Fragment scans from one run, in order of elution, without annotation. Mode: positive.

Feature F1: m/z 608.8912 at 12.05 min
m/z | 123.1466 | 124.9066 | 159.0045 | 201.0050 | 202.0088 | 227.0103 | 228.0182 | 242.9947 | 250.3158 | 266.0351 | 268.0370 | 279.0084 | 337.0174 | 338.0299 | 363.0225 | 378.9988 | 405.0237 | 431.0196 | 448.0195 | 493.0751 | 591.4943 | 606.8414
norm. int. | 22 | 17 | 22 | 97 | 19 | 83 | 27 | 18 | 19 | 26 | 20 | 19 | 100 | 19 | 31 | 19 | 46 | 27 | 22 | 20 | 18 | 18

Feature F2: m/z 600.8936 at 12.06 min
m/z | 124.1537 | 133.1397 | 159.0053 | 161.0054 | 209.1864 | 227.0109 | 228.0146 | 295.0124 | 329.3220 | 363.0212 | 363.2176 | 364.0306 | 400.2850 | 431.0312 | 432.0369 | 433.0221 | 463.0409 | 499.0331 | 500.0343 | 567.0504 | 598.5963 | 598.7243
norm. int. | 9 | 7 | 23 | 9 | 8 | 100 | 10 | 14 | 7 | 43 | 9 | 11 | 6 | 12 | 7 | 7 | 7 | 11 | 8 | 11 | 7 | 7

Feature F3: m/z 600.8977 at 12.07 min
m/z | 159.0056 | 185.9854 | 201.0073 | 227.0106 | 237.0374 | 269.0060 | 277.2693 | 295.0145 | 299.0009 | 325.2318 | 326.9896 | 337.0138 | 363.0235 | 364.0287 | 400.2139 | 430.8798 | 431.0275 | 434.0298 | 499.0408 | 500.0380 | 533.4423 | 565.9932
norm. int. | 28 | 16 | 16 | 100 | 18 | 14 | 15 | 15 | 14 | 15 | 17 | 17 | 51 | 24 | 14 | 15 | 75 | 17 | 27 | 16 | 15 | 20

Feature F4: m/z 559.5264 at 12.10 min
m/z | 91.0154 | 159.0332 | 176.0277 | 217.0123 | 219.0138 | 227.0455 | 229.0463 | 247.1020 | 266.0679 | 270.8297 | 279.0282 | 309.1198 | 367.0548 | 367.3638 | 431.0945 | 475.2498 | 494.3057 | 501.4924 | 516.7408 | 523.7147 | 556.7740 | 557.5352
norm. int. | 30 | 100 | 33 | 33 | 29 | 63 | 36 | 26 | 29 | 31 | 25 | 24 | 27 | 31 | 27 | 24 | 32 | 29 | 27 | 28 | 25 | 25

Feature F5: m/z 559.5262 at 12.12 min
m/z | 130.9289 | 159.0455 | 160.0490 | 161.0630 | 201.0568 | 204.1579 | 209.0508 | 217.0316 | 219.0289 | 227.0609 | 231.0406 | 295.0829 | 363.1161 | 365.1179 | 367.0910 | 376.1359 | 402.1286 | 407.4032 | 419.1307 | 489.1308 | 512.7026 | 553.4590
norm. int. | 16 | 23 | 28 | 28 | 20 | 20 | 19 | 20 | 38 | 100 | 14 | 21 | 23 | 17 | 26 | 17 | 21 | 27 | 15 | 20 | 15 | 15

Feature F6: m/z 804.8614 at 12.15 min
m/z | 159.0333 | 227.0478 | 243.0392 | 363.0774 | 364.0822 | 365.0793 | 431.0955 | 432.1133 | 489.4774 | 522.8230 | 524.8239 | 528.0576 | 530.0952 | 549.6311 | 601.1104 | 635.1549 | 665.7886 | 703.1666 | 771.1852 | 788.3096 | 802.9246 | 803.0845
norm. int. | 35 | 100 | 16 | 33 | 17 | 16 | 31 | 29 | 16 | 18 | 16 | 16 | 18 | 16 | 18 | 22 | 21 | 20 | 18 | 20 | 16 | 16

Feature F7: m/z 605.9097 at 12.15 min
m/z | 108.0136 | 130.0431 | 151.1978 | 159.0326 | 160.0357 | 198.0590 | 199.0356 | 201.0355 | 218.1993 | 227.0471 | 230.1468 | 233.1371 | 266.0756 | 269.0775 | 296.1458 | 306.3516 | 335.0922 | 335.3911 | 337.0657 | 431.1248 | 470.5330 | 541.3463
norm. int. | 18 | 56 | 15 | 23 | 18 | 19 | 20 | 100 | 12 | 47 | 15 | 13 | 37 | 15 | 15 | 13 | 14 | 12 | 38 | 18 | 14 | 14

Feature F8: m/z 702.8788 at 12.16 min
m/z | 159.0155 | 168.0614 | 227.0279 | 228.0354 | 295.0390 | 315.2971 | 347.2924 | 361.9633 | 363.0513 | 365.0521 | 421.0185 | 431.0600 | 432.0679 | 499.0760 | 567.0774 | 631.7563 | 639.6978 | 699.8088 | 700.7992
norm. int. | 18 | 2 | 100 | 3 | 12 | 4 | 2 | 2 | 36 | 3 | 2 | 14 | 3 | 3 | 2 | 2 | 4 | 4 | 4

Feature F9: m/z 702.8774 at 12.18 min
m/z | 159.0162 | 227.0276 | 228.0310 | 295.0375 | 363.0472 | 364.0511 | 431.0605 | 499.0767 | 567.0755 | 639.7031 | 699.8103
norm. int. | 8 | 100 | 3 | 8 | 29 | 5 | 14 | 4 | 3 | 3 | 3

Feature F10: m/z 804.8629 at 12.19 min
m/z | 159.0180 | 227.0261 | 229.0414 | 266.0428 | 295.0391 | 363.0504 | 431.0622 | 447.0328 | 456.5013 | 463.0358 | 499.0732 | 522.7701 | 538.7559 | 541.0778 | 567.0841 | 635.0955 | 665.7380 | 665.7990 | 666.7428 | 667.7797 | 801.7737 | 801.8632
norm. int. | 25 | 100 | 18 | 19 | 21 | 58 | 26 | 19 | 16 | 29 | 48 | 26 | 16 | 18 | 31 | 20 | 30 | 19 | 29 | 23 | 18 | 18

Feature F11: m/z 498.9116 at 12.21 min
m/z | 91.0097 | 159.0179 | 160.0228 | 161.0128 | 162.9941 | 201.0184 | 227.0283 | 228.0259 | 228.2750 | 229.0340 | 231.0139 | 289.2534 | 291.2610 | 295.0368 | 327.0900 | 361.3627 | 363.0520 | 364.0505 | 387.2929 | 434.3075 | 459.0804 | 496.7401
norm. int. | 10 | 100 | 3 | 3 | 2 | 3 | 71 | 3 | 3 | 4 | 2 | 3 | 3 | 3 | 3 | 3 | 4 | 2 | 2 | 2 | 2 | 3

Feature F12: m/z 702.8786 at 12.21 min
m/z | 159.0178 | 227.0289 | 228.0336 | 229.0298 | 295.0392 | 325.3427 | 347.3716 | 351.2929 | 363.0507 | 364.0605 | 365.0600 | 431.0694 | 432.0688 | 499.0782 | 632.7638 | 639.7224 | 699.8184
norm. int. | 9 | 100 | 4 | 3 | 16 | 2 | 2 | 2 | 37 | 2 | 3 | 7 | 2 | 6 | 2 | 3 | 2

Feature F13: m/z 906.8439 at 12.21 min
m/z | 159.0164 | 227.0288 | 295.0463 | 311.0097 | 363.0521 | 363.1143 | 364.0423 | 367.2935 | 379.0365 | 431.0629 | 432.0715 | 499.0744 | 499.1219 | 541.0621 | 567.0811 | 619.6058 | 628.4468 | 703.1148 | 771.1142 | 773.7333 | 860.0532 | 904.0206
norm. int. | 23 | 100 | 18 | 13 | 89 | 13 | 17 | 11 | 14 | 98 | 25 | 68 | 12 | 11 | 46 | 11 | 10 | 19 | 20 | 14 | 12 | 11

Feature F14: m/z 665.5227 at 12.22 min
m/z | 91.0084 | 159.0174 | 160.0494 | 218.9940 | 227.0280 | 242.9980 | 282.0507 | 309.0820 | 313.3802 | 327.3382 | 328.3462 | 329.3583 | 339.3993 | 355.0186 | 363.0489 | 364.0505 | 421.0404 | 431.0609 | 489.0331 | 545.5533 | 662.8257 | 663.7026
norm. int. | 11 | 14 | 14 | 11 | 100 | 11 | 11 | 12 | 10 | 18 | 15 | 11 | 13 | 10 | 36 | 10 | 18 | 33 | 10 | 10 | 16 | 9

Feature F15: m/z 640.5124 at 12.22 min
m/z | 133.1478 | 150.1790 | 159.0187 | 219.2180 | 227.0271 | 228.0333 | 232.9816 | 247.0798 | 253.2188 | 295.0406 | 313.3826 | 327.3409 | 361.3897 | 363.0409 | 383.3934 | 385.4109 | 449.2052 | 499.0630 | 567.4864 | 581.6426 | 592.3682 | 637.7497
norm. int. | 19 | 22 | 22 | 19 | 100 | 22 | 26 | 20 | 24 | 30 | 75 | 48 | 31 | 18 | 20 | 21 | 24 | 22 | 18 | 24 | 20 | 36

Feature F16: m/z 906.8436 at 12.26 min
m/z | 159.0147 | 227.0275 | 363.0475 | 364.0584 | 431.0611 | 432.0642 | 433.0632 | 479.1732 | 499.0721 | 499.1772 | 504.3941 | 567.0900 | 568.0757 | 568.1083 | 615.4490 | 630.4708 | 635.0955 | 703.1002 | 771.0896 | 771.1244 | 836.9916 | 873.6293
norm. int. | 13 | 84 | 90 | 11 | 100 | 15 | 9 | 8 | 79 | 9 | 8 | 42 | 11 | 9 | 9 | 8 | 17 | 32 | 12 | 10 | 8 | 8

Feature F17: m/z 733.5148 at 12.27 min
m/z | 151.1754 | 159.0169 | 227.0293 | 244.0254 | 295.0433 | 325.1766 | 363.0466 | 364.0380 | 424.9037 | 431.0662 | 499.0693 | 504.5685 | 522.7895 | 567.0755 | 589.4874 | 592.3664 | 602.7647 | 635.0927 | 665.7321 | 666.7452 | 667.7318 | 731.7709
norm. int. | 13 | 63 | 100 | 16 | 13 | 14 | 59 | 15 | 13 | 16 | 14 | 16 | 14 | 13 | 13 | 14 | 15 | 13 | 50 | 30 | 22 | 13

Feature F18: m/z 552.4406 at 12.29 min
m/z | 106.1117 | 109.1368 | 123.1582 | 159.0152 | 159.1674 | 165.1774 | 183.1816 | 191.2011 | 193.2223 | 201.0221 | 205.2276 | 219.2424 | 225.2373 | 227.0277 | 231.2468 | 266.0503 | 271.3002 | 310.3263 | 336.3565 | 349.3760 | 472.5282 | 550.8159
norm. int. | 27 | 27 | 32 | 41 | 34 | 34 | 39 | 29 | 30 | 29 | 100 | 37 | 30 | 35 | 29 | 83 | 36 | 32 | 32 | 33 | 46 | 36

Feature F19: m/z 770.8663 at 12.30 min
m/z | 159.0147 | 226.1944 | 227.0269 | 228.0278 | 282.0358 | 293.2468 | 295.0378 | 296.0520 | 363.0501 | 364.0535 | 364.1093 | 365.0478 | 431.0606 | 437.3304 | 496.5556 | 499.0699 | 528.0948 | 567.0810 | 571.0595 | 635.0848 | 703.1185 | 767.8356
norm. int. | 13 | 3 | 100 | 5 | 3 | 4 | 19 | 5 | 56 | 10 | 3 | 7 | 36 | 4 | 3 | 5 | 3 | 6 | 3 | 6 | 4 | 3

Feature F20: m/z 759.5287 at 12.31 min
m/z | 173.1229 | 216.9937 | 217.9954 | 227.0242 | 269.0446 | 337.0293 | 363.0492 | 423.0208 | 431.0448 | 473.0826 | 477.4829 | 489.0349 | 541.0797 | 623.7055 | 691.4969 | 691.7626 | 692.7667 | 693.7771 | 726.7969 | 730.0956 | 755.6872 | 756.7041
norm. int. | 11 | 8 | 7 | 35 | 8 | 7 | 7 | 8 | 9 | 9 | 7 | 7 | 9 | 7 | 7 | 100 | 38 | 19 | 9 | 9 | 8 | 7

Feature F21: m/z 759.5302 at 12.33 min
m/z | 135.0515 | 159.0155 | 201.0172 | 227.0292 | 266.0567 | 287.0094 | 349.3260 | 353.0190 | 363.0508 | 405.0464 | 421.0438 | 431.0607 | 541.0704 | 609.0715 | 690.8640 | 691.6565 | 691.7685 | 692.4734 | 692.7712 | 693.7670 | 694.7696 | 695.8055
norm. int. | 6 | 15 | 6 | 21 | 11 | 6 | 6 | 9 | 10 | 11 | 7 | 11 | 11 | 7 | 6 | 6 | 100 | 7 | 49 | 8 | 6 | 11

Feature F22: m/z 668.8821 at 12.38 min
m/z | 91.0068 | 159.0216 | 177.0383 | 201.0151 | 227.0270 | 295.0381 | 351.1264 | 363.0527 | 364.0643 | 366.4282 | 431.0666 | 499.0765 | 506.3128 | 540.6290 | 567.0876 | 570.2232 | 571.3503 | 609.5810 | 626.6342 | 635.0785 | 648.7961 | 666.7647
norm. int. | 10 | 13 | 7 | 13 | 100 | 9 | 7 | 36 | 9 | 7 | 36 | 19 | 7 | 7 | 15 | 7 | 7 | 8 | 7 | 8 | 8 | 14

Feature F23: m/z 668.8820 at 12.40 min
m/z | 91.0106 | 150.1771 | 159.0203 | 223.1710 | 227.0291 | 266.0569 | 295.0409 | 296.0445 | 363.0512 | 367.0356 | 381.4368 | 431.0621 | 449.0762 | 465.0425 | 499.0747 | 564.6944 | 567.0870 | 569.1068 | 601.7236 | 635.1011 | 665.7523 | 666.7905
norm. int. | 13 | 16 | 22 | 13 | 100 | 18 | 27 | 14 | 59 | 14 | 11 | 79 | 12 | 12 | 30 | 17 | 39 | 16 | 15 | 19 | 12 | 13

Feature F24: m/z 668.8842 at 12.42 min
m/z | 227.0286 | 233.0798 | 295.0418 | 363.0544 | 364.0595 | 396.0279 | 431.0572 | 449.0468 | 489.0262 | 499.0800 | 499.9727 | 531.7197 | 567.0798 | 568.0958 | 600.4840 | 600.7386 | 603.7125 | 611.0711 | 635.0870 | 665.7742 | 666.7532 | 666.8173
norm. int. | 100 | 12 | 15 | 26 | 11 | 12 | 53 | 13 | 11 | 33 | 14 | 16 | 20 | 17 | 12 | 14 | 14 | 13 | 20 | 28 | 20 | 13

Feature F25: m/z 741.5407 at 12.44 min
m/z | 130.0304 | 150.1772 | 159.0210 | 201.0243 | 227.0290 | 233.1194 | 265.0235 | 266.0555 | 295.0442 | 306.0601 | 337.0435 | 364.0634 | 402.0738 | 405.0408 | 405.0715 | 431.0587 | 437.3637 | 447.0370 | 567.0810 | 655.7966 | 656.7370 | 671.7455
norm. int. | 19 | 20 | 22 | 33 | 100 | 18 | 21 | 31 | 20 | 20 | 50 | 18 | 46 | 36 | 21 | 18 | 17 | 22 | 22 | 20 | 23 | 19

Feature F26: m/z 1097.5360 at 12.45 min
m/z | 159.0155 | 217.0141 | 227.0307 | 228.0294 | 363.0482 | 363.0993 | 431.0605 | 458.4916 | 491.0488 | 567.0668 | 584.8129 | 601.7139 | 622.0933 | 638.4842 | 703.1378 | 831.0909 | 893.8757 | 894.8759 | 915.8711 | 916.8290 | 916.8718 | 962.8831
norm. int. | 14 | 18 | 100 | 15 | 29 | 19 | 24 | 15 | 17 | 15 | 15 | 15 | 16 | 16 | 15 | 21 | 55 | 45 | 49 | 15 | 27 | 16

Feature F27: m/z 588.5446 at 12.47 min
m/z | 159.0206 | 201.0203 | 209.0250 | 227.0291 | 228.0234 | 258.2365 | 266.0518 | 295.0350 | 311.3657 | 312.3676 | 313.3886 | 315.2343 | 317.3087 | 361.4134 | 363.0955 | 393.4337 | 402.0720 | 427.0061 | 431.0797 | 519.6115 | 520.6118 | 586.6774
norm. int. | 55 | 100 | 54 | 89 | 48 | 63 | 51 | 39 | 44 | 79 | 65 | 36 | 39 | 44 | 48 | 60 | 51 | 40 | 43 | 36 | 47 | 39

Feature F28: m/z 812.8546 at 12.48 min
m/z | 134.1447 | 150.1794 | 152.1939 | 153.1950 | 159.0168 | 201.0221 | 227.0283 | 269.0570 | 363.0514 | 402.0720 | 405.0508 | 431.0620 | 470.0851 | 471.1062 | 499.0721 | 540.0925 | 541.0782 | 606.1061 | 606.1201 | 606.1362 | 609.0864 | 741.7479
norm. int. | 16 | 100 | 18 | 19 | 22 | 19 | 34 | 17 | 32 | 28 | 23 | 30 | 19 | 18 | 27 | 18 | 19 | 19 | 17 | 18 | 31 | 18

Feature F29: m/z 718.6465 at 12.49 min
m/z | 106.9901 | 135.1471 | 150.1821 | 155.1202 | 159.0156 | 194.2198 | 201.0216 | 227.0312 | 243.0010 | 244.0142 | 266.0453 | 293.2460 | 295.0248 | 295.0545 | 311.0181 | 347.4176 | 363.0695 | 382.4406 | 402.0677 | 431.0654 | 531.0773 | 674.1260
norm. int. | 33 | 27 | 30 | 27 | 28 | 30 | 30 | 100 | 27 | 36 | 32 | 35 | 30 | 27 | 29 | 33 | 30 | 30 | 32 | 43 | 27 | 38

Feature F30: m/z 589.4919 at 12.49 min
m/z | 130.0361 | 150.1747 | 159.0195 | 201.0178 | 203.0281 | 227.0309 | 285.3341 | 299.0352 | 311.3763 | 313.3831 | 315.2449 | 321.2461 | 335.3799 | 337.0431 | 338.0392 | 339.4021 | 389.2928 | 406.0653 | 427.3723 | 457.3102 | 543.0572 | 587.7374
norm. int. | 43 | 47 | 61 | 50 | 62 | 100 | 42 | 55 | 43 | 60 | 38 | 44 | 49 | 50 | 47 | 39 | 52 | 57 | 49 | 51 | 43 | 87

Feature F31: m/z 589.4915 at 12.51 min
m/z | 145.9724 | 165.1518 | 201.0222 | 227.0270 | 249.2634 | 277.0265 | 313.3640 | 315.2414 | 318.3201 | 337.0367 | 339.3287 | 363.0576 | 387.3003 | 420.4502 | 422.4567 | 435.0439 | 456.3058 | 481.5630 | 574.5475 | 587.5456 | 587.7531 | 587.7847
norm. int. | 49 | 51 | 78 | 100 | 61 | 68 | 57 | 58 | 57 | 93 | 59 | 63 | 62 | 51 | 63 | 80 | 64 | 61 | 57 | 57 | 65 | 62

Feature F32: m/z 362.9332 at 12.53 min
m/z | 131.1588 | 159.0171 | 160.0186 | 178.0368 | 227.0221 | 227.1057 | 228.0246 | 229.0326 | 230.1373 | 232.1369 | 240.1375 | 242.1352 | 361.3764
norm. int. | 9 | 100 | 8 | 10 | 22 | 9 | 11 | 10 | 18 | 10 | 8 | 14 | 7

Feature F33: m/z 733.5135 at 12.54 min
m/z | 159.0209 | 227.0266 | 303.2712 | 326.3296 | 363.0505 | 392.1405 | 395.0232 | 395.3517 | 421.0284 | 431.0537 | 499.0700 | 503.0534 | 541.0924 | 567.0846 | 597.6827 | 625.0670 | 651.0746 | 665.7404 | 666.7482 | 666.7923 | 667.7376 | 668.7770
norm. int. | 15 | 100 | 8 | 8 | 40 | 8 | 8 | 8 | 10 | 19 | 23 | 7 | 7 | 12 | 7 | 14 | 8 | 18 | 15 | 8 | 8 | 11

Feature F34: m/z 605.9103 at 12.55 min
m/z | 130.0313 | 159.0151 | 201.0192 | 202.0265 | 227.0240 | 228.0306 | 244.0192 | 266.0517 | 269.0320 | 295.0327 | 301.3082 | 321.2578 | 337.0430 | 337.0856 | 367.0328 | 377.0805 | 379.0428 | 401.1593 | 402.0688 | 504.5859 | 552.7955 | 603.6198
norm. int. | 22 | 41 | 100 | 18 | 72 | 15 | 14 | 66 | 18 | 13 | 18 | 15 | 14 | 12 | 12 | 16 | 17 | 17 | 15 | 13 | 18 | 15

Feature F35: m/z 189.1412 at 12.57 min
m/z | 134.1406 | 148.8288 | 149.1651 | 150.1673 | 159.1321 | 159.1598 | 160.1624 | 173.1636 | 174.1682
norm. int. | 100 | 6 | 40 | 14 | 17 | 10 | 18 | 17 | 16

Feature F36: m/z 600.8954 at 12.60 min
m/z | 159.0152 | 201.0158 | 227.0241 | 227.2506 | 229.0329 | 274.3347 | 285.1913 | 295.0349 | 326.9885 | 363.0457 | 382.3638 | 431.0601 | 433.0697 | 442.5374 | 463.3255 | 467.3855 | 499.0689 | 550.8591 | 558.7496 | 562.6337 | 567.0800 | 568.7266
norm. int. | 49 | 9 | 100 | 12 | 10 | 11 | 13 | 16 | 9 | 39 | 10 | 54 | 9 | 9 | 9 | 11 | 9 | 10 | 9 | 8 | 10 | 9

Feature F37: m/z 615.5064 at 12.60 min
m/z | 106.9902 | 130.0315 | 149.0725 | 159.0164 | 176.0090 | 215.0382 | 216.9984 | 266.0502 | 279.3188 | 313.3829 | 321.3437 | 322.3471 | 335.3631 | 337.3746 | 352.9987 | 361.3841 | 363.0433 | 393.4146 | 410.3369 | 482.5725 | 551.2091 | 579.5624
norm. int. | 50 | 100 | 64 | 48 | 40 | 48 | 50 | 54 | 40 | 39 | 41 | 50 | 45 | 57 | 59 | 39 | 37 | 47 | 43 | 39 | 52 | 44

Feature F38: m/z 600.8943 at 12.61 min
m/z | 138.1813 | 159.0136 | 163.1646 | 177.2232 | 178.2263 | 227.0258 | 232.9723 | 257.3050 | 295.0311 | 347.3964 | 363.0480 | 364.0491 | 431.0542 | 496.8351 | 499.0598 | 500.0704 | 515.6627 | 557.3622 | 565.1005 | 567.1891 | 598.4846 | 598.6926
norm. int. | 6 | 35 | 8 | 6 | 8 | 100 | 8 | 8 | 13 | 10 | 36 | 7 | 42 | 7 | 11 | 8 | 6 | 8 | 8 | 7 | 8 | 7

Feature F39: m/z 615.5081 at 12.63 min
m/z | 120.1248 | 121.0275 | 159.0154 | 201.0120 | 205.1427 | 227.0266 | 249.2681 | 276.3159 | 277.0278 | 295.0363 | 317.2459 | 330.3585 | 335.3739 | 337.3888 | 360.3779 | 409.2808 | 481.5582 | 554.9958 | 566.6626 | 571.0493 | 582.4599 | 608.0224
norm. int. | 50 | 37 | 39 | 46 | 36 | 100 | 52 | 38 | 47 | 40 | 74 | 45 | 40 | 54 | 39 | 38 | 38 | 50 | 63 | 46 | 59 | 42

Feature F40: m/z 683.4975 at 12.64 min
m/z | 159.0163 | 162.1642 | 199.0167 | 216.9923 | 228.0295 | 337.0381 | 369.3127 | 421.0195 | 424.2793 | 425.7115 | 465.3514 | 494.7295 | 528.0668 | 544.7226 | 545.7870 | 615.7054 | 616.7054 | 617.6976 | 618.6952 | 670.7889 | 679.7660 | 681.8166
norm. int. | 25 | 13 | 11 | 16 | 12 | 11 | 15 | 12 | 15 | 12 | 11 | 11 | 22 | 11 | 12 | 100 | 43 | 24 | 13 | 13 | 12 | 21

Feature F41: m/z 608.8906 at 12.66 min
m/z | 159.0161 | 175.0093 | 201.0142 | 227.0248 | 245.0059 | 266.0489 | 267.0501 | 269.0484 | 275.3339 | 301.3018 | 337.0346 | 337.3521 | 338.0487 | 363.0423 | 364.0599 | 397.3799 | 405.0434 | 405.1792 | 431.0614 | 470.0818 | 473.0735 | 606.5013
norm. int. | 20 | 22 | 67 | 100 | 37 | 40 | 22 | 20 | 19 | 20 | 96 | 19 | 23 | 21 | 20 | 20 | 47 | 19 | 21 | 21 | 26 | 19

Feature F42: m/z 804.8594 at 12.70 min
m/z | 159.0146 | 165.1431 | 227.0244 | 266.0396 | 302.3079 | 363.0430 | 364.0403 | 431.0535 | 432.0628 | 433.0605 | 437.3251 | 465.3632 | 499.0609 | 516.0633 | 568.0874 | 600.0712 | 623.5056 | 635.0878 | 668.8452 | 703.1080 | 771.1017 | 772.1206
norm. int. | 23 | 14 | 100 | 12 | 16 | 32 | 13 | 44 | 14 | 13 | 12 | 12 | 29 | 12 | 14 | 15 | 12 | 21 | 12 | 12 | 15 | 13

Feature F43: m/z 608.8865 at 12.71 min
m/z | 159.0138 | 201.0170 | 227.0260 | 227.0637 | 228.0305 | 244.0241 | 259.0280 | 266.0492 | 267.0600 | 271.0663 | 319.3795 | 334.0546 | 337.0364 | 363.0494 | 405.0509 | 407.0840 | 473.0769 | 565.5245 | 567.0743 | 605.7162 | 606.8582 | 606.9023
norm. int. | 36 | 78 | 100 | 20 | 20 | 33 | 20 | 32 | 27 | 36 | 20 | 18 | 67 | 25 | 32 | 17 | 18 | 19 | 16 | 16 | 17 | 19

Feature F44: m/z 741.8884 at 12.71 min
m/z | 108.0010 | 159.0116 | 201.0149 | 227.0239 | 227.0607 | 235.1703 | 266.0458 | 267.0567 | 313.3748 | 337.0349 | 363.0435 | 377.0561 | 379.1539 | 405.0436 | 421.0086 | 447.0273 | 463.5128 | 470.0863 | 473.0466 | 576.0867 | 674.1166 | 739.9352
norm. int. | 20 | 48 | 53 | 86 | 21 | 18 | 100 | 19 | 27 | 46 | 35 | 22 | 22 | 19 | 18 | 19 | 29 | 32 | 21 | 22 | 18 | 18

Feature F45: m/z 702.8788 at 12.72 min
m/z | 159.0142 | 227.0246 | 228.0274 | 229.0311 | 295.0341 | 363.0450 | 364.0420 | 365.0463 | 431.0578 | 432.0585 | 485.5025 | 485.9258 | 486.5025 | 499.0667 | 635.0900
norm. int. | 11 | 100 | 6 | 2 | 17 | 24 | 3 | 3 | 21 | 2 | 4 | 2 | 2 | 4 | 3

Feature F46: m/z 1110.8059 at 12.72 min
m/z | 159.0258 | 227.0233 | 228.0269 | 295.0326 | 363.0482 | 431.0508 | 431.0907 | 433.0663 | 499.0626 | 567.0837 | 624.9323 | 635.0809 | 636.0897 | 637.0882 | 703.0980 | 771.1005 | 839.1027 | 881.1215 | 907.1240 | 976.1833 | 1012.0361 | 1103.2167
norm. int. | 19 | 100 | 24 | 17 | 33 | 29 | 14 | 16 | 40 | 46 | 17 | 47 | 15 | 15 | 58 | 87 | 18 | 17 | 32 | 15 | 23 | 15

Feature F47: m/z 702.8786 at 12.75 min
m/z | 91.0047 | 150.1815 | 159.0141 | 227.0242 | 228.0269 | 295.0354 | 301.3147 | 303.8111 | 363.0440 | 364.0500 | 365.0545 | 431.0528 | 485.4943 | 499.0706 | 567.0790 | 700.7499
norm. int. | 2 | 2 | 16 | 100 | 7 | 14 | 3 | 2 | 25 | 3 | 3 | 20 | 3 | 4 | 3 | 3

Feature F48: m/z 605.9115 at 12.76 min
m/z | 128.9956 | 130.0260 | 159.0151 | 198.0366 | 199.0215 | 201.0155 | 227.0238 | 230.1330 | 265.0141 | 266.0475 | 269.0181 | 279.2675 | 295.0385 | 337.0310 | 363.2236 | 405.0417 | 405.2901 | 431.0573 | 590.7496 | 594.3594 | 602.7355 | 603.6976
norm. int. | 16 | 50 | 29 | 13 | 12 | 100 | 63 | 15 | 19 | 75 | 17 | 17 | 13 | 22 | 19 | 13 | 14 | 17 | 13 | 14 | 13 | 17

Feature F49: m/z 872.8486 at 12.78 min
m/z | 123.0941 | 159.0111 | 227.0233 | 296.0443 | 363.0405 | 365.0542 | 423.0112 | 431.0507 | 470.0907 | 485.2933 | 499.0650 | 557.0677 | 567.0709 | 601.0638 | 635.0865 | 635.0962 | 635.8411 | 733.8870 | 733.9517 | 771.0994 | 869.8709 | 869.9646
norm. int. | 24 | 28 | 100 | 19 | 70 | 17 | 17 | 55 | 16 | 18 | 43 | 18 | 55 | 21 | 17 | 18 | 16 | 21 | 16 | 20 | 17 | 20

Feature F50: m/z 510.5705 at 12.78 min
m/z | 105.1038 | 109.1435 | 130.0262 | 135.0559 | 143.0044 | 157.1510 | 177.2222 | 198.1994 | 227.0151 | 230.9973 | 244.8865 | 249.2008 | 252.9573 | 263.2476 | 309.0934 | 327.3392 | 467.2877 | 479.4309 | 492.7175 | 493.7069 | 508.5112 | 508.7445
norm. int. | 77 | 47 | 66 | 100 | 52 | 40 | 52 | 72 | 40 | 87 | 55 | 41 | 55 | 62 | 53 | 57 | 43 | 53 | 56 | 68 | 53 | 81

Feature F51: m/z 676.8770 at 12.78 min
m/z | 151.1753 | 159.0114 | 201.0172 | 227.0242 | 243.0083 | 266.0437 | 267.2090 | 317.1557 | 334.0621 | 337.0379 | 363.0521 | 380.0294 | 382.0499 | 402.0606 | 405.0483 | 422.4874 | 431.0543 | 470.0733 | 472.0718 | 472.1021 | 541.0791 | 652.0854
norm. int. | 16 | 16 | 27 | 100 | 17 | 74 | 18 | 14 | 17 | 45 | 36 | 15 | 13 | 23 | 45 | 13 | 13 | 29 | 14 | 15 | 15 | 14

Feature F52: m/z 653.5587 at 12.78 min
m/z | 159.0131 | 177.0500 | 216.9883 | 227.0244 | 228.0269 | 243.0037 | 244.0174 | 256.0311 | 266.0554 | 327.3373 | 329.3951 | 353.1986 | 363.0448 | 379.0135 | 402.0583 | 405.0477 | 407.0830 | 431.0486 | 465.3878 | 539.0946 | 624.7820 | 651.6872
norm. int. | 39 | 19 | 18 | 100 | 18 | 32 | 39 | 18 | 22 | 18 | 17 | 21 | 40 | 19 | 21 | 34 | 19 | 29 | 17 | 19 | 19 | 17

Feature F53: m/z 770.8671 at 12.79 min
m/z | 159.0130 | 162.0220 | 198.0318 | 214.1832 | 227.0244 | 228.0253 | 229.0356 | 249.2329 | 295.0335 | 296.0423 | 297.0493 | 356.3903 | 363.0444 | 364.0544 | 365.0470 | 431.0545 | 435.0733 | 437.3418 | 499.0679 | 567.0733 | 703.1154 | 705.7704
norm. int. | 9 | 3 | 3 | 2 | 100 | 4 | 3 | 3 | 18 | 3 | 2 | 2 | 56 | 8 | 5 | 36 | 3 | 3 | 6 | 5 | 3 | 3

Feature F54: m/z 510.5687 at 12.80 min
m/z | 105.1061 | 123.1606 | 130.0311 | 159.0134 | 172.1662 | 183.0572 | 227.0217 | 238.0423 | 242.2776 | 249.2518 | 332.3578 | 345.3429 | 390.2455 | 391.3669 | 492.7153 | 493.7238 | 507.1669 | 508.7090 | 508.7409
norm. int. | 44 | 100 | 41 | 52 | 55 | 50 | 58 | 22 | 41 | 67 | 63 | 56 | 32 | 41 | 58 | 26 | 25 | 53 | 58

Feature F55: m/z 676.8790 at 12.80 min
m/z | 123.1187 | 159.0134 | 201.0131 | 202.0209 | 227.0225 | 266.0412 | 269.0527 | 337.0371 | 363.0425 | 379.0338 | 402.0682 | 403.0818 | 405.0497 | 406.0606 | 431.0606 | 471.0875 | 473.0519 | 475.0889 | 538.1120 | 567.0513 | 658.8651 | 673.7550
norm. int. | 15 | 32 | 22 | 15 | 46 | 25 | 15 | 14 | 21 | 14 | 28 | 15 | 100 | 15 | 21 | 15 | 22 | 26 | 15 | 15 | 15 | 15

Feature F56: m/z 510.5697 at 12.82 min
m/z | 130.0310 | 143.1390 | 159.0110 | 185.2138 | 198.0442 | 220.2483 | 225.2391 | 237.2459 | 243.0046 | 259.2476 | 296.3380 | 302.8774 | 314.9892 | 333.3767 | 367.0072 | 393.3644 | 401.4594 | 492.7312 | 493.7135 | 507.4973 | 508.5875 | 508.7636
norm. int. | 100 | 66 | 70 | 51 | 44 | 38 | 49 | 47 | 53 | 36 | 38 | 58 | 38 | 47 | 38 | 34 | 31 | 40 | 36 | 38 | 49 | 53

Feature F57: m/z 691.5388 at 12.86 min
m/z | 146.0080 | 159.0209 | 201.0206 | 216.9960 | 227.0274 | 227.0829 | 295.0275 | 309.2153 | 325.3323 | 337.0481 | 351.3492 | 353.0179 | 363.0830 | 405.0532 | 407.4129 | 473.0674 | 522.7870 | 533.3395 | 623.7285 | 624.7304 | 689.3962 | 689.6705
norm. int. | 28 | 71 | 26 | 98 | 100 | 38 | 25 | 26 | 25 | 44 | 49 | 33 | 25 | 43 | 46 | 36 | 28 | 26 | 31 | 28 | 40 | 25

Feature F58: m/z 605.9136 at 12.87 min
m/z | 130.0302 | 159.0216 | 175.9747 | 198.0483 | 200.1278 | 201.0198 | 202.0249 | 224.2064 | 227.0268 | 232.9819 | 240.0440 | 243.0082 | 266.0514 | 267.0470 | 267.0753 | 267.1658 | 326.9968 | 337.0419 | 342.3852 | 349.4266 | 401.2689 | 603.7270
norm. int. | 22 | 32 | 16 | 30 | 18 | 95 | 17 | 19 | 100 | 15 | 13 | 16 | 69 | 15 | 17 | 13 | 16 | 13 | 13 | 13 | 16 | 42

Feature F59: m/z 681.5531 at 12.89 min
m/z | 108.0011 | 150.1745 | 159.0201 | 201.0231 | 227.0288 | 231.0085 | 232.1717 | 240.1523 | 243.0110 | 271.0708 | 367.3974 | 376.0631 | 405.0384 | 435.0480 | 460.3192 | 541.0588 | 622.5789 | 648.8661 | 677.2345 | 679.7571 | 679.7973 | 679.9931
norm. int. | 44 | 63 | 65 | 60 | 62 | 41 | 52 | 49 | 50 | 80 | 40 | 50 | 52 | 39 | 38 | 51 | 41 | 39 | 52 | 39 | 100 | 44

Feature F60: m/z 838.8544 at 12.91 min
m/z | 159.0056 | 227.0146 | 295.0206 | 296.0284 | 321.3260 | 363.0291 | 364.0315 | 365.0364 | 385.3456 | 431.0377 | 432.0397 | 499.0474 | 500.0505 | 504.2457 | 567.0550 | 569.1047 | 635.0604 | 644.7518 | 703.0579 | 705.7479 | 706.8318 | 771.0760
norm. int. | 7 | 86 | 22 | 4 | 5 | 79 | 7 | 4 | 4 | 100 | 12 | 37 | 6 | 4 | 12 | 8 | 10 | 5 | 5 | 10 | 5 | 5

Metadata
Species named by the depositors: Scleractinia
Mass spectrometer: maXis
Preparation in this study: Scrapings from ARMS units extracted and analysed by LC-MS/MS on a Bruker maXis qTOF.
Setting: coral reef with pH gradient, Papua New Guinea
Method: maXis qTOF LC-MS
Material: ARMS unit scrapings
Title: Papua New Guinea pH gradient ARMS
